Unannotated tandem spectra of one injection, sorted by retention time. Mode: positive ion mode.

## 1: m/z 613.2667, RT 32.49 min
strong (>30%): 596.1236 239.1630
medium (5-30%): 339.9404

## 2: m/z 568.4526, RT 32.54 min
strong (>30%): 298.2583 568.4487
medium (5-30%): 512.2842 550.4426 297.1232
weak (<5%): 299.3119 511.3425

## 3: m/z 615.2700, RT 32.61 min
strong (>30%): 598.2410
medium (5-30%): 239.1915 597.4628 241.2712 341.9412 240.1821 341.1128 340.0541

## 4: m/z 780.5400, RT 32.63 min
strong (>30%): 184.0152
medium (5-30%): 185.0112 547.3921 639.5024 548.4008 186.0176
weak (<5%): 762.4565 763.4844

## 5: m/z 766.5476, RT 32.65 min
strong (>30%): 183.9995 625.5378 748.5007
medium (5-30%): 749.5176 403.3445 766.5586 706.5652 364.2136 668.5175 377.3096 679.4310 707.5236 406.3227
weak (<5%): 185.0100

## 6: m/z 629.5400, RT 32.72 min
strong (>30%): 341.2674 342.2564
medium (5-30%): 345.2550 343.2680 271.2173 289.2018 611.5873 267.1794
weak (<5%): 573.5041 555.4855 327.2226 203.1011

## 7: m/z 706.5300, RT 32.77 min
strong (>30%): 184.0154
medium (5-30%): 184.9895 186.0029
weak (<5%): 339.9742

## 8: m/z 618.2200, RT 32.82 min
strong (>30%): 600.5309 341.2681 601.4231 599.5292 562.3844 561.3917
medium (5-30%): 342.3649 582.6118 558.4078 280.2053 557.2891 291.2718 574.4567 239.1358

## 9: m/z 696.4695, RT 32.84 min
strong (>30%): 516.4337 679.4561 534.4676 640.3691
medium (5-30%): 518.4713 678.4530
weak (<5%): 262.1720 504.4853 517.0803 639.4150

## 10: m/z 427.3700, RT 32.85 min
strong (>30%): 315.1888 185.0467 269.1572
medium (5-30%): 297.1357 203.0684 287.1589
weak (<5%): 128.9859

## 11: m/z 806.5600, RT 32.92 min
strong (>30%): 184.0373 607.6056
medium (5-30%): 788.6017 185.0266 606.6220 621.5730 605.5383 186.0036
weak (<5%): 789.5479 665.6088 747.4725

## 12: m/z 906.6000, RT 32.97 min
strong (>30%): 646.6268 888.6757 645.7554 867.0510 847.7229
medium (5-30%): 889.5692 821.7222 895.2145 283.1232 608.3467 297.2636 884.2100 552.0612 890.4949

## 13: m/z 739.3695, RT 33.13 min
strong (>30%): 184.0720
medium (5-30%): 155.0092 211.0349 185.0759 265.2509
weak (<5%): 135.1157 95.0848 109.1003 121.1000 401.2411

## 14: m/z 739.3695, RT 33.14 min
strong (>30%): 722.2995
medium (5-30%): 680.4645 183.9979
weak (<5%): 603.5768 365.2872

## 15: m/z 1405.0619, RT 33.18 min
strong (>30%): 887.5762 704.5387 701.5729
medium (5-30%): 718.5347
weak (<5%): 715.6638

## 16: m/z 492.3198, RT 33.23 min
strong (>30%): 475.3193 474.4532 436.3330
medium (5-30%): 437.1761 435.2937
weak (<5%): 419.3319 446.4254 256.2626

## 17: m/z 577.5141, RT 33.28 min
strong (>30%): 521.3198 577.5203
medium (5-30%): 265.2104 239.1719 465.2744 321.2429 247.2038
weak (<5%): 503.4756 522.0031

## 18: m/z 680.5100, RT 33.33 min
strong (>30%): 184.0719
medium (5-30%): 185.0755 550.3120 606.3739 186.0762
weak (<5%): 494.2507 662.4371 549.3084 568.3228

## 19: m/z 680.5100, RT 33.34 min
strong (>30%): 662.4595 624.4204
medium (5-30%): 184.0106 606.3925 185.0169 623.4396 608.4240
weak (<5%): 568.3520

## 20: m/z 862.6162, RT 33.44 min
strong (>30%): 184.0717 207.9966
medium (5-30%): 236.0269 543.4354 146.9799 264.2636 677.5349 649.5229 120.9648 684.8786 258.2292 213.9742 294.9953 679.1417

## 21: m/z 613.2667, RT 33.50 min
strong (>30%): 596.1791 239.1676
medium (5-30%): 339.9624 557.3611

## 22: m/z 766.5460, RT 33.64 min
strong (>30%): 183.9930 625.5198 679.4543
medium (5-30%): 748.5278 749.4891 403.3381 364.2945 706.5031 375.1203 643.4835
weak (<5%): 707.4579 377.2584 668.5331 581.5825

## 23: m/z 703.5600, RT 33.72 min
strong (>30%): 184.0060
medium (5-30%): 185.0900 685.5997 186.0273

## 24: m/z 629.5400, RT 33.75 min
strong (>30%): 341.2708 342.2669
medium (5-30%): 345.2590 343.2720 271.1816 289.2118 611.3713
weak (<5%): 573.4529 267.1941 555.5374 270.1905 203.0951

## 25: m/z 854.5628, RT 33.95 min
strong (>30%): 184.0166 655.5957
medium (5-30%): 794.4757 836.6605 795.5314
weak (<5%): 669.6686 837.6273

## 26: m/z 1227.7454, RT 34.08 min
strong (>30%): 1154.7927 1209.7490 1098.6798 1042.4471 1024.7722 844.7394
medium (5-30%): 900.7263 1006.8326 1164.8562 1210.6854 520.5807 862.6400 366.1993 637.3524

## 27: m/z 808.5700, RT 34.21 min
strong (>30%): 184.0226 650.4742 790.6322 649.4706
medium (5-30%): 621.5270 482.3890 666.4459 537.3390 184.9726 623.5552 667.5704 648.4672 762.6301
weak (<5%): 749.6506

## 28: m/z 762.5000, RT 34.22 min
strong (>30%): 621.5054
medium (5-30%): 577.5418 184.0213
weak (<5%): 622.2106

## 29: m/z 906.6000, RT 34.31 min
strong (>30%): 888.5807 646.5602 821.6542
medium (5-30%): 889.6155 647.7037 645.5969 606.3651 355.0054 184.1192 693.6281 832.7684 878.5255 870.6502 283.0474

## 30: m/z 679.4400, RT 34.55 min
strong (>30%): 623.4016 183.9817 661.4324
medium (5-30%): 567.3075 184.9934 595.4471
weak (<5%): 662.4475

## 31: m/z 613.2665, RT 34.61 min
strong (>30%): 596.2134 239.1552 557.3288
medium (5-30%): 327.2582 595.2288 339.9653 556.3638
weak (<5%): 488.5343

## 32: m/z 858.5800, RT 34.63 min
strong (>30%): 184.0130
medium (5-30%): 184.9936 673.5477 771.5305 840.5508
weak (<5%): 186.0081 282.9676

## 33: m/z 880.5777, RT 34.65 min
strong (>30%): 184.0221 821.5536 556.5390
medium (5-30%): 862.6179 793.5953 621.5678 681.6791 697.6072 286.9492 718.6373 695.6465
weak (<5%): 863.6847 283.0920 820.5150

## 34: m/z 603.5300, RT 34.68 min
strong (>30%): 603.5369 265.2140
medium (5-30%): 341.2788 529.5333 319.2319 321.2435 247.2016 263.2048 585.4747 547.4467
weak (<5%): 586.5011 267.2138 339.2277 245.1903

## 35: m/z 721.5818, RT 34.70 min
strong (>30%): 183.9869
medium (5-30%): 704.4800 661.4435 703.5427 363.2072 362.2028 665.4106
weak (<5%): 184.9184

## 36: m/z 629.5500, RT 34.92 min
strong (>30%): 341.2909 342.2884
medium (5-30%): 345.2590 343.2895 271.2178 289.2270 267.2021 611.5024
weak (<5%): 573.5543 555.5681 270.2270 163.0865

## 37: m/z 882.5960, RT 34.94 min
strong (>30%): 184.0016
medium (5-30%): 622.5950 795.6312 864.7445
weak (<5%): 283.0388 570.3633 552.3599 623.5428 784.5538 621.6247

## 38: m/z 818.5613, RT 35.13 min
strong (>30%): 633.6033 184.0009
medium (5-30%): 759.4704 523.3388 522.3454
weak (<5%): 619.5836 800.6520

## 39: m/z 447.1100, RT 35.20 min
strong (>30%): 361.0235 343.0137 149.0438 409.3039 410.3069
medium (5-30%): 359.0242 360.0271 151.0405 167.0546 326.9812 91.0568 341.0143 344.9935 225.0407

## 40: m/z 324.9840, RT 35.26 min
strong (>30%): 307.2842 269.0943
medium (5-30%): 306.2730 283.3528 281.1342 255.1755 267.0399 279.2177 297.2163 251.2099 268.1812 308.2823 290.2274 309.9499

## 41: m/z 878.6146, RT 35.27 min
strong (>30%): 184.0721 695.4943
medium (5-30%): 146.9805
weak (<5%): 579.5280 324.9779 124.9993

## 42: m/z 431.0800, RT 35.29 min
strong (>30%): 343.0308
medium (5-30%): 342.0257 341.0263 361.0113

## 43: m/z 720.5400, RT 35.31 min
strong (>30%): 184.0044
medium (5-30%): 184.9953 362.2078 702.5574 186.0078 359.2210

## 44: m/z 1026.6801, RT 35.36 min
strong (>30%): 1008.7356
medium (5-30%): 521.6089 522.4813 520.5607 864.8510
weak (<5%): 1009.6443 540.5963 841.6775 418.1747 309.1315 613.6563 617.5222 845.7673

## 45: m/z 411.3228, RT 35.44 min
strong (>30%): 355.2579 327.0751 396.2905 109.1001
medium (5-30%): 317.9265 129.9114 132.1182 393.3218 252.1277 131.0072

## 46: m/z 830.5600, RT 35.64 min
strong (>30%): 183.9918 770.5066 771.5134
medium (5-30%): 631.5908 645.6013 668.6662 812.6551 647.4903 646.5673
weak (<5%): 772.4771 769.5856 689.5660

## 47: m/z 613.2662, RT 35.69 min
strong (>30%): 596.1356 557.3754 239.1784
medium (5-30%): 327.2637 339.9594 501.3808 594.6062
weak (<5%): 556.4332 269.2044

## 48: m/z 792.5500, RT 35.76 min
strong (>30%): 607.5830
medium (5-30%): 184.0052 651.5405 606.5797 605.5945 774.5652
weak (<5%): 733.5528

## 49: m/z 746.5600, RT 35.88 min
strong (>30%): 184.0129 388.2548
medium (5-30%): 185.0094 605.5720 728.5090 186.0002 359.3015 386.2217
weak (<5%): 622.5639

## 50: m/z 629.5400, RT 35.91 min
strong (>30%): 341.2907 342.3042
medium (5-30%): 345.2457 343.2968 271.2002 289.2321 267.1698 611.4521
weak (<5%): 573.4222 555.5707 203.1156 612.3708 327.3400 163.0764

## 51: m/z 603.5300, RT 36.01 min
strong (>30%): 603.5349 265.1906
medium (5-30%): 341.2919 319.2543 321.2590 529.5291 585.4722 263.2169 547.4461 247.1823 586.3672
weak (<5%): 267.3037 266.1641 339.2211

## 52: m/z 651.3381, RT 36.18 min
strong (>30%): 634.1979 295.2303 595.3600 321.9585
medium (5-30%): 341.2446 183.9927 277.2248
weak (<5%): 356.9995 594.3563 539.2896 632.8277

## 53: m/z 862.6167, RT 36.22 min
strong (>30%): 184.0720 207.9965 236.0275
medium (5-30%): 775.5111 120.9652 655.5561 283.0179 264.2654 649.5098 677.5317
weak (<5%): 138.0507 455.7668 514.3969 259.9099

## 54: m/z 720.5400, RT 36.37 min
strong (>30%): 184.0121 336.1911
medium (5-30%): 185.0207 385.2415 702.5081 186.0109 364.2302 362.2425
weak (<5%): 360.2160 596.5793 579.4780

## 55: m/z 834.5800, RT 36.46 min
strong (>30%): 183.9947 649.5459 747.5283
medium (5-30%): 184.9816 748.5202 816.5766 186.0545 647.4684 563.4138
weak (<5%): 650.5643 736.5399 627.5571 208.0024 676.5352

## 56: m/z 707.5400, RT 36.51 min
strong (>30%): 183.9996 651.4385
medium (5-30%): 184.9795 583.4672 595.3296
weak (<5%): 689.5654

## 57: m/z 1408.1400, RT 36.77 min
strong (>30%): 704.6002 887.6702 888.6495 703.5894 705.5847
medium (5-30%): 886.6670 718.6261
weak (<5%): 686.5732

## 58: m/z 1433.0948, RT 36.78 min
strong (>30%): 913.6364 730.5568 703.5658
medium (5-30%): 744.5886
weak (<5%): 717.5837

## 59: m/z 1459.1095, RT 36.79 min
strong (>30%): 939.6132 756.5336 703.5649
medium (5-30%): 770.6051
weak (<5%): 717.6710

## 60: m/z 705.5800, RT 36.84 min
strong (>30%): 184.0719
medium (5-30%): 185.0754 186.0762

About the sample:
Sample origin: Homo sapiens
Acquired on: LTQ Orbitrap Velos
Preparation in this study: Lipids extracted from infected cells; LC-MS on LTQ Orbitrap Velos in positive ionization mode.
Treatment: mock infection
Dose: MOI 5
Material: cells
Method: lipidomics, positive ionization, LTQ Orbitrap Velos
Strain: 2B4
Time: 0 h post-infection
Data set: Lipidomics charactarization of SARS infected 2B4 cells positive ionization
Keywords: proteomics
Accession: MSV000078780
